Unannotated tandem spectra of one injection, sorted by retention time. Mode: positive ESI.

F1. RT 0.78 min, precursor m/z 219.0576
171.029[100%],191.058[98%],96.996[82%],91.069[64%],139.026[59%],112.990[53%],207.050[53%],179.113[52%],115.010[49%],127.005[49%]

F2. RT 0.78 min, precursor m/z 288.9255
157.085[100%],157.010[12%],154.073[12%],161.956[9%],158.089[6%],96.081[5%],144.854[2%]

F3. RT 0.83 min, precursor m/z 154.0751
117.090[100%],135.098[98%],154.075[85%],146.859[82%],121.023[78%],77.974[75%],109.063[57%],109.103[54%],152.073[51%],94.940[45%]

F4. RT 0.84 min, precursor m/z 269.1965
157.082[100%],158.089[60%],229.156[50%],261.913[50%],132.088[49%],135.106[49%],119.093[44%],173.128[42%],234.148[41%],134.077[40%]

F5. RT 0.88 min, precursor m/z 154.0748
154.073[100%],134.063[71%],133.044[54%],113.959[51%],136.098[50%],135.107[42%],124.941[40%],134.986[33%],118.094[23%]

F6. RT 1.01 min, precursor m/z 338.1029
304.867[100%],207.061[88%],244.226[71%],321.220[71%],338.105[63%],227.040[62%],291.169[60%],211.212[58%],277.043[54%],334.081[50%]

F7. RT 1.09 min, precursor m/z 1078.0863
157.083[100%],158.086[55%],431.860[23%],772.162[22%],771.979[14%],921.998[13%],1031.407[13%],996.965[11%],657.640[10%],427.142[8%]

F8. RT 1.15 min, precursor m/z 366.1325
304.780[100%],364.016[98%],157.097[80%],273.187[76%],202.068[72%],243.101[70%],304.016[70%],345.228[64%],304.259[62%]

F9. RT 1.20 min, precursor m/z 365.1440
275.052[100%],125.857[89%],305.225[76%],315.856[59%]

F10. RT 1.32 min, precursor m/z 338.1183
152.012[100%],95.070[98%],234.041[88%],199.013[85%],309.139[81%],223.872[71%]

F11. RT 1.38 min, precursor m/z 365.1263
250.090[100%],151.029[98%],305.243[91%],243.052[87%],307.221[87%],294.988[84%],320.200[84%],223.866[80%],309.335[80%],172.168[69%]

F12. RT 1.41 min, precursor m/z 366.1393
366.137[100%],324.890[64%],270.990[57%],339.095[57%],235.799[47%],235.045[42%],325.188[39%],258.088[22%],279.107[21%],243.098[17%]

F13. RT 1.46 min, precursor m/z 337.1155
300.907[100%],300.873[78%],330.905[73%],187.065[67%],238.892[58%],217.203[52%],295.888[52%],110.959[45%],266.851[45%],315.944[37%]

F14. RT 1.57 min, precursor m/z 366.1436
228.797[100%],172.967[86%],305.033[84%],287.137[65%],169.939[61%],346.782[55%],189.167[51%],306.729[47%],306.049[24%]

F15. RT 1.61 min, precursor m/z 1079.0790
157.081[100%],133.984[17%],874.611[14%],742.627[13%],743.766[13%],967.069[13%],133.922[12%],705.683[12%],781.842[11%],593.162[11%]

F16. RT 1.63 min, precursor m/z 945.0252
945.017[100%],606.817[79%],780.685[62%],756.703[56%],819.927[49%],551.865[41%],506.040[38%],431.277[31%],460.713[26%],775.084[18%]

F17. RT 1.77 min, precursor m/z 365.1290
365.133[100%],297.033[23%],161.035[20%],232.941[17%],276.956[17%],280.222[17%],349.345[15%],243.104[14%],207.167[13%],219.141[12%]

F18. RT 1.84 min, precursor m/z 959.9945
798.217[100%],810.801[73%],872.917[68%],821.513[63%],801.921[60%],915.295[55%],796.975[53%],331.267[50%],769.028[34%],851.539[29%]

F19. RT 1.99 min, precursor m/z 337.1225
335.064[100%],299.205[98%],335.195[91%],316.889[83%],323.890[83%],277.016[63%],335.162[50%],244.985[41%],193.980[20%]

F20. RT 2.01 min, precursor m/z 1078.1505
157.083[100%],943.755[33%],223.092[29%],1021.536[23%],934.757[21%],1018.047[21%],794.881[19%],944.030[19%],853.620[13%],753.887[9%]

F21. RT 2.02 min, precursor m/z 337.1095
337.108[100%],303.295[26%],229.219[24%],287.046[18%],311.003[16%],335.220[15%],279.978[13%],296.878[13%],269.161[12%],329.191[11%]

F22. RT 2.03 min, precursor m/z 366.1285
363.970[100%],192.974[78%],282.897[78%],277.029[75%],251.959[60%],342.158[57%],224.089[55%],336.376[52%]

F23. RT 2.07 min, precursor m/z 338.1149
210.050[100%],272.095[98%],294.226[94%],256.861[83%],295.012[81%],311.189[81%],295.118[74%],239.915[72%],151.935[70%],313.712[34%]

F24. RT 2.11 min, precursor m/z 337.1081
112.031[100%],226.081[91%],311.182[79%],229.219[77%],278.784[77%],317.215[75%],289.859[63%],158.903[61%],267.775[61%],334.029[58%]

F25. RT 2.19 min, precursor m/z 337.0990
337.102[100%],330.909[26%],242.955[20%],267.170[17%],335.162[16%],311.193[12%],329.202[12%],103.048[12%],122.010[11%],285.145[10%]

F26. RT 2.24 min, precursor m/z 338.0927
289.030[100%],275.904[93%],298.864[80%],286.962[76%],212.165[67%],305.156[30%]

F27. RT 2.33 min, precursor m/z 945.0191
945.014[100%],785.755[44%],688.762[43%],570.769[41%],826.044[36%],910.058[35%],652.896[31%],923.436[30%],832.997[28%],529.966[27%]

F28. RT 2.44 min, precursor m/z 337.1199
312.124[100%],252.934[81%],321.259[76%],187.932[67%],215.255[60%],284.765[55%],122.836[47%],335.166[47%],269.165[41%],321.320[38%]

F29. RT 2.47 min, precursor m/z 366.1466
251.782[100%],316.209[67%],364.209[59%],321.123[52%],348.891[52%],323.131[41%],305.764[28%],363.826[17%]

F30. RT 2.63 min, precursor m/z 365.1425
332.040[100%],272.947[77%],305.027[74%],347.314[69%],209.109[66%],134.952[65%],252.194[65%],285.989[65%],337.177[65%],249.137[63%]

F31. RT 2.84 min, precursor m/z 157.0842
157.085[100%],116.943[21%],109.036[21%],116.978[19%],155.107[19%],133.973[18%],144.926[17%],113.966[16%],97.064[15%],106.990[15%]

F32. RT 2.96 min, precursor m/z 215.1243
215.123[100%],139.122[28%],153.059[23%],142.036[22%],147.990[20%],213.114[17%],153.108[15%],153.035[11%],158.024[7%],210.160[5%]

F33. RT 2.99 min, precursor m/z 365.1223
341.231[100%],242.202[95%],247.193[95%],363.253[95%],250.096[83%],348.215[83%],224.918[71%],182.202[66%],307.182[59%],144.931[34%]

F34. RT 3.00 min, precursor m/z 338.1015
264.736[100%],338.105[100%],318.706[86%],238.176[82%],245.060[80%],247.055[73%],294.022[71%],257.164[65%],188.191[59%]

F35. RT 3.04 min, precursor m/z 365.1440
325.020[100%],363.230[95%],352.250[93%],233.011[88%],244.995[83%],238.220[78%],254.913[76%],237.005[71%],322.884[68%],345.265[63%]

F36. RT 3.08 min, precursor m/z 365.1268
365.132[100%],156.038[16%],348.951[16%],323.972[16%],262.325[15%],348.322[13%],363.302[13%],341.234[12%],301.142[12%],319.886[12%]

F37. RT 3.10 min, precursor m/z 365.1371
365.135[100%],264.302[24%],323.213[19%],361.302[16%],171.138[16%],359.251[16%],127.000[15%],338.908[15%],363.154[15%],363.325[15%]

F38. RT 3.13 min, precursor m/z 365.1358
365.137[100%],253.111[18%],269.155[18%],197.984[16%],251.080[16%],286.076[15%],316.100[14%],308.747[14%],325.928[13%],296.186[12%]

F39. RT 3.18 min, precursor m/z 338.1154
100.992[100%],253.044[86%],235.729[75%],309.314[31%]

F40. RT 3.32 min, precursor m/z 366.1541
242.205[100%],154.822[89%],253.916[62%],198.974[60%],364.157[47%],319.189[28%]

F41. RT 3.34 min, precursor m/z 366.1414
366.140[100%],243.089[47%],359.202[45%],304.113[42%],306.966[37%],307.193[23%]

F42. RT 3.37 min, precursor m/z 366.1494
276.797[100%],350.309[80%],261.073[76%],305.145[67%],308.188[49%],277.705[35%],278.177[31%],275.696[29%]

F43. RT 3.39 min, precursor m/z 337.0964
281.109[100%],225.856[92%],254.033[87%],265.137[72%]

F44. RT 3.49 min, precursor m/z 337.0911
209.114[100%],199.077[93%],335.235[93%],159.958[86%],273.986[70%],217.083[55%],335.147[45%],276.039[18%]

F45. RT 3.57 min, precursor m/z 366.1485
190.874[100%],246.911[98%],276.166[93%],352.048[93%],106.031[91%],256.090[89%],237.109[87%],262.890[74%],314.083[74%],294.835[72%]

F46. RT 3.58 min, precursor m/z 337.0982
337.103[100%],105.077[22%],307.141[19%],151.823[19%],281.049[18%],335.185[18%],316.032[17%],260.938[15%],282.155[15%],297.037[13%]

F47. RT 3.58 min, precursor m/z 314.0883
225.055[100%],167.146[38%],218.053[37%],296.005[31%],314.084[30%],105.034[26%],216.053[26%],213.893[25%],295.266[25%],156.882[25%]

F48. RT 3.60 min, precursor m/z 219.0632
219.062[100%],164.185[11%],197.016[10%],208.079[10%],142.018[9%],177.094[9%],198.954[9%],184.878[8%],198.057[8%],107.967[6%]

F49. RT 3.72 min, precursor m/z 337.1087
239.955[100%],208.047[85%],197.013[81%],186.940[75%],152.007[71%],229.898[71%],313.201[69%],161.829[68%],280.042[68%],299.032[64%]

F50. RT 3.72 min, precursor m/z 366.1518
309.135[100%],291.919[93%],190.920[86%],323.227[84%],101.097[73%],165.903[68%],324.761[61%],320.371[27%]

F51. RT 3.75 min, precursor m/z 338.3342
198.825[100%],225.136[89%],321.063[76%],164.915[73%],287.982[73%],336.107[73%],333.060[71%],198.194[69%],225.253[67%],316.047[64%]

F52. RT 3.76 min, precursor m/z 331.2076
331.212[100%],308.828[21%],220.026[19%],220.999[18%],219.063[17%],283.976[16%],305.117[16%],151.007[15%],135.052[14%],270.977[14%]

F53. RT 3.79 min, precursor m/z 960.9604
695.297[100%],233.126[75%],833.285[75%],763.872[74%],727.352[72%],829.560[72%],681.895[70%],907.305[66%],482.777[64%],827.561[64%]

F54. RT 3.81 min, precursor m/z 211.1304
118.924[100%],177.086[97%],134.040[95%],133.085[82%],209.114[60%],186.070[56%],182.961[23%]

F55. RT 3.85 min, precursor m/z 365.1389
365.136[100%],363.325[16%],356.757[14%],349.903[12%],288.999[11%],313.212[10%],177.908[9%],222.112[9%],267.099[9%],280.819[9%]

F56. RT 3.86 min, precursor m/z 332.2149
135.048[100%],311.028[95%],221.072[93%],214.928[86%],219.068[81%],223.973[79%],292.045[70%],304.124[70%],234.874[63%],332.215[63%]

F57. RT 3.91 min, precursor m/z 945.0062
944.998[100%],336.884[53%],789.251[51%],626.768[49%],938.332[48%],912.906[43%],941.902[42%],683.876[39%],306.938[38%],337.107[36%]

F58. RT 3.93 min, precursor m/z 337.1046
337.107[100%],248.851[20%],91.094[16%],278.987[16%],311.011[15%],335.195[15%],178.057[14%],333.830[12%],248.794[10%],225.077[8%]

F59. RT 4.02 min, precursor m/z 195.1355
195.136[100%],135.051[15%],168.069[15%],76.089[14%],160.014[14%],89.899[10%],142.022[10%],155.144[9%],108.027[9%],160.989[8%]

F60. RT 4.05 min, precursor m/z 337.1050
337.104[100%],181.081[15%],233.065[14%],128.003[14%],335.195[14%],219.073[13%],321.330[11%],248.173[11%],312.677[11%],102.135[10%]

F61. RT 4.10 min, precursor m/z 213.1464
213.145[100%],167.100[59%],183.118[47%],174.116[40%],211.106[38%],201.138[29%],193.092[25%],184.034[22%],192.126[22%],125.944[21%]

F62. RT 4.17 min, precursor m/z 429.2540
257.103[100%],275.116[53%],276.120[43%],258.108[31%],429.255[27%],298.148[22%],239.093[18%],158.930[18%],274.108[16%],164.940[16%]

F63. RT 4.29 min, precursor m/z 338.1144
158.016[100%],276.910[87%],299.098[87%],251.079[83%],157.049[81%],300.111[79%],245.082[77%],293.135[69%],150.057[56%],277.162[56%]

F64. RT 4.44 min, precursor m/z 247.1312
135.056[100%],222.012[44%],245.204[37%],204.037[36%],176.935[34%],227.067[33%],209.106[32%],159.984[31%],174.992[31%],245.093[29%]

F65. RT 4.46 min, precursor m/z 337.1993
121.102[100%],91.882[88%],247.124[88%],274.145[82%],216.170[80%],279.220[74%],257.982[70%],335.148[68%],335.177[64%],261.144[62%]

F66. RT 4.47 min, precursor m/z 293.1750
293.173[100%],291.131[91%],232.027[27%],291.192[25%],170.955[24%],197.119[21%],226.021[20%],235.121[20%],211.001[19%],263.132[19%]

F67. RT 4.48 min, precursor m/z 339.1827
337.103[100%],248.010[46%],121.067[45%],227.229[31%],339.182[31%],255.043[29%],276.893[29%],168.035[28%],221.087[24%],337.191[23%]

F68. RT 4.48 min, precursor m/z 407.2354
215.067[100%],407.234[20%],323.954[20%],231.264[17%],220.023[17%],288.106[16%],323.226[16%],292.920[16%],405.213[16%],194.943[15%]

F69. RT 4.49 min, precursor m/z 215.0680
215.066[100%],105.068[17%],135.113[15%],194.965[14%],192.088[14%],198.180[14%],97.966[14%],137.092[14%],129.978[12%],195.129[11%]

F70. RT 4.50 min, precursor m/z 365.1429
365.138[100%],363.265[11%],307.221[10%],323.091[10%],195.026[9%],266.962[8%],287.880[8%],253.139[7%],340.907[5%],268.085[2%]

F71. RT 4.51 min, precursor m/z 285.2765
285.279[100%],195.176[44%],113.057[36%],269.224[36%],253.139[36%],257.238[35%],269.162[34%],267.229[33%],184.204[29%],212.086[29%]

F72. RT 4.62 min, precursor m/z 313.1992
313.197[100%],295.199[18%],77.027[17%],279.100[17%],311.305[17%],271.115[16%],292.896[13%],311.249[13%],123.044[12%],302.706[12%]

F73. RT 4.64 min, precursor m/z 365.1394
365.140[100%],342.287[29%],261.012[26%],180.990[24%],218.982[22%],229.997[22%],363.168[20%],137.054[19%],258.046[17%],341.246[16%]

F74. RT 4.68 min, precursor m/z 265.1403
265.139[100%],263.157[26%],135.042[24%],199.111[21%],206.878[15%],134.097[15%],95.082[14%],137.103[14%],161.060[13%],240.958[13%]

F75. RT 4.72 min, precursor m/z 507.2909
265.140[100%],266.146[56%],303.132[41%],265.174[28%],330.047[26%],337.129[24%],206.046[23%],241.904[22%],194.085[21%],279.872[21%]

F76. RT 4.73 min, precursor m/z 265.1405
265.137[100%],263.126[15%],191.113[15%],181.092[15%],217.132[14%],241.775[12%],139.068[12%],245.147[12%],263.160[11%],225.991[11%]

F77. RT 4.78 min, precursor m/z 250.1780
135.940[100%],176.975[94%],232.075[94%],123.999[92%],136.075[77%],218.170[69%],193.193[63%],207.101[62%]

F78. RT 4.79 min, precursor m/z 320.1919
277.032[100%],135.044[75%],213.154[72%],169.120[65%],207.130[65%],307.154[65%],259.781[57%],176.038[53%],299.959[45%],154.879[32%]

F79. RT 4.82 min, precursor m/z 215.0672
215.065[100%],207.225[47%],165.074[46%],181.164[39%],213.163[35%],197.013[32%],136.047[31%],195.908[31%],197.033[31%],186.016[30%]

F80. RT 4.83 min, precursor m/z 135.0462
135.044[100%],122.081[11%],119.060[10%],106.060[8%]

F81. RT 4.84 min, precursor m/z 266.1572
165.127[100%],135.044[96%],250.184[90%],208.102[88%],111.081[83%],207.061[79%],262.880[75%],206.123[38%],263.953[33%]

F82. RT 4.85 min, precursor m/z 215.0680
215.066[100%],171.980[51%],213.108[49%],107.083[47%],153.049[45%],213.140[45%],130.967[41%],179.139[37%],150.931[33%],194.971[33%]

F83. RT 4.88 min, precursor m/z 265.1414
265.143[100%],249.105[34%],250.036[26%],188.962[18%],206.011[17%],263.135[14%],250.924[10%],263.235[9%]

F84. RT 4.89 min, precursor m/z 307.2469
291.264[100%],197.024[53%],305.006[46%],305.147[46%],194.110[44%],289.276[42%],237.955[40%],135.042[39%],166.062[36%],264.995[20%]

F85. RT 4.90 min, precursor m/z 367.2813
367.279[100%],365.137[79%],168.872[23%],195.140[21%],194.193[20%],289.019[20%],261.179[18%],160.942[16%],280.992[16%],363.420[15%]

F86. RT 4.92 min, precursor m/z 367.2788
367.280[100%],365.134[68%],121.064[20%],169.126[13%],260.957[12%],195.132[12%],298.922[12%],304.235[12%],299.005[12%],252.817[12%]

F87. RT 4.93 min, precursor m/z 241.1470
209.120[100%],116.916[23%],130.970[22%],241.146[20%],111.047[20%],91.048[18%],163.080[16%],153.130[14%],210.123[12%],149.091[12%]

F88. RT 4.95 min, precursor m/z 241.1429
209.117[100%],211.128[22%],153.129[19%],167.110[18%],201.037[18%],210.117[18%],185.880[17%],196.145[16%],201.079[15%],121.065[14%]

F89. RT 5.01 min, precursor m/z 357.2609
357.259[100%],313.212[13%],160.967[11%],187.119[10%],294.117[9%],303.055[8%],288.920[8%],272.220[8%],292.767[7%],157.086[7%]

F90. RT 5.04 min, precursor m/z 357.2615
357.258[100%],309.888[16%],339.953[16%],355.059[15%],242.918[13%],157.079[12%],163.996[11%],355.146[11%],261.140[11%],271.043[10%]

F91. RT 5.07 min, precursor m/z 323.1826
323.181[100%],121.035[19%],285.283[16%],155.842[14%],227.106[14%],294.742[13%],282.098[13%],288.232[12%],249.140[10%],302.111[5%]

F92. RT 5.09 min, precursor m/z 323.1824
323.184[100%],285.269[30%],203.119[28%],158.076[24%],229.114[21%],239.139[19%]

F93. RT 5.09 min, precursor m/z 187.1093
187.108[100%],99.970[17%],170.017[15%],143.962[14%],170.968[13%],178.910[12%],164.113[3%]

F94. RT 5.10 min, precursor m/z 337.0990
335.137[100%],278.898[80%],225.142[69%],191.187[68%],303.742[66%],237.144[63%],145.103[58%],270.856[58%],238.149[51%],225.074[46%]

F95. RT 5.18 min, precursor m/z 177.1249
177.122[100%],175.090[50%],166.147[43%],175.080[37%],115.051[29%],116.974[17%]

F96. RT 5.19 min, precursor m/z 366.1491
187.112[100%],301.105[84%],144.055[77%],336.352[77%],323.207[70%],322.978[68%],359.240[68%],195.082[66%],188.916[64%],347.210[62%]

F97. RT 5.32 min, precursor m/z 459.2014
459.195[100%],145.023[15%],165.058[9%],388.403[9%],419.422[8%],222.967[8%],423.021[7%],248.113[7%],438.220[7%],449.348[7%]

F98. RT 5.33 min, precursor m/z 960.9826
133.071[100%],907.867[78%],307.179[69%],916.783[63%],881.400[61%],678.100[60%],432.766[58%],705.103[58%],820.270[58%],535.032[57%]

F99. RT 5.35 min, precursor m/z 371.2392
371.244[100%],309.286[14%],369.154[13%],291.981[11%],307.197[11%],328.224[11%],322.874[11%],271.158[10%],227.100[10%],280.836[10%]

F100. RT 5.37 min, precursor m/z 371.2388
371.239[100%],271.150[18%],369.161[17%],193.008[15%],359.111[15%],343.072[14%],261.183[13%],305.194[13%],328.044[13%],351.272[13%]

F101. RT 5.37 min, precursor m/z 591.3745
307.189[100%],308.182[15%],261.064[13%],226.039[13%],456.852[11%],526.234[11%],307.116[11%],307.738[10%],492.831[9%],386.155[8%]

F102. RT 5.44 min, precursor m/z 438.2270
438.223[100%],191.069[22%],130.058[22%],144.084[20%],269.210[19%],147.011[18%],251.022[16%],307.198[16%],325.231[16%],422.854[15%]

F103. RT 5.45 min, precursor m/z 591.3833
307.186[100%],308.193[20%],148.933[16%],273.160[13%],123.937[12%],486.839[12%],307.252[12%],347.139[11%],224.915[11%],307.148[10%]

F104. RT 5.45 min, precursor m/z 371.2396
371.236[100%],203.048[17%],147.878[14%],129.050[14%],155.070[14%],332.174[13%],369.166[13%],267.118[13%],352.242[12%],362.131[11%]

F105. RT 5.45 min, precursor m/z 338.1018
269.208[100%],270.208[26%],260.167[13%],271.209[13%],299.125[11%],272.217[9%],138.161[3%],153.135[3%],319.271[3%]

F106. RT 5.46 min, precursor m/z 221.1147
221.112[100%],126.018[23%],161.131[21%],219.135[21%],176.102[20%],201.995[18%],201.153[17%],198.149[17%],167.095[6%]

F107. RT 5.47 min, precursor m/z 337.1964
269.210[100%],270.206[17%],100.992[9%],271.059[8%],255.084[8%],271.210[8%],153.949[8%],311.179[7%],137.054[7%],255.123[7%]

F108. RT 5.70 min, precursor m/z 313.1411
313.142[100%],265.280[10%],90.919[9%],137.017[9%],149.065[8%],311.120[8%],274.844[7%],290.072[7%],286.938[6%],193.055[6%]

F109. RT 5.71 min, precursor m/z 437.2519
437.252[100%],249.143[28%],364.114[12%],146.924[12%],177.126[12%],309.345[12%],353.228[12%],224.131[11%],205.119[11%],296.192[11%]

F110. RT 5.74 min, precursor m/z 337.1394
276.165[100%],319.104[88%],145.192[84%],269.217[82%],159.086[78%],225.199[76%],314.964[76%],315.152[76%],247.152[60%],254.166[54%]

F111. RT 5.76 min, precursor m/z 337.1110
207.050[100%],211.058[90%],209.148[88%],171.088[86%],269.077[84%],169.014[75%],200.132[75%],271.918[75%],233.090[73%],118.852[69%]

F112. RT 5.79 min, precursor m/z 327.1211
327.118[100%],311.113[7%],231.082[5%],247.155[4%],285.111[4%],303.794[4%],227.883[3%],325.307[3%],223.065[3%],155.070[3%]

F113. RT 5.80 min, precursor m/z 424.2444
294.182[100%],153.051[69%],424.243[56%],295.185[31%],130.064[19%],311.113[12%],137.050[12%],296.199[12%],250.162[11%],184.107[11%]

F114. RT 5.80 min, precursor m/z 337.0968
255.148[100%],209.154[77%],269.201[74%],332.899[66%],169.040[63%],335.206[62%],273.818[55%],281.085[52%],297.177[52%],134.884[28%]

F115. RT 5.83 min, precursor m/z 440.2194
440.219[100%],310.159[35%],328.130[33%],327.116[30%],314.114[24%],249.152[22%],380.691[20%],138.105[20%],411.176[19%],383.250[17%]

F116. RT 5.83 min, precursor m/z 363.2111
135.051[100%],363.214[94%],238.204[59%],127.845[58%],218.932[53%],301.087[48%],250.143[44%],250.077[41%],120.872[40%],136.054[37%]

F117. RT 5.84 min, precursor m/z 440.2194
440.220[100%],327.121[42%],310.158[29%],328.121[27%],326.147[23%],263.174[21%],310.092[19%],399.055[18%],314.132[18%],285.939[14%]

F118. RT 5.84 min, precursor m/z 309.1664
309.167[100%],249.147[29%],307.188[18%],249.093[11%],124.892[8%],250.150[7%],175.032[6%],217.932[6%],261.131[6%],183.856[5%]

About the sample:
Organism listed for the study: Homo sapiens
Mass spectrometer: maXis
Project: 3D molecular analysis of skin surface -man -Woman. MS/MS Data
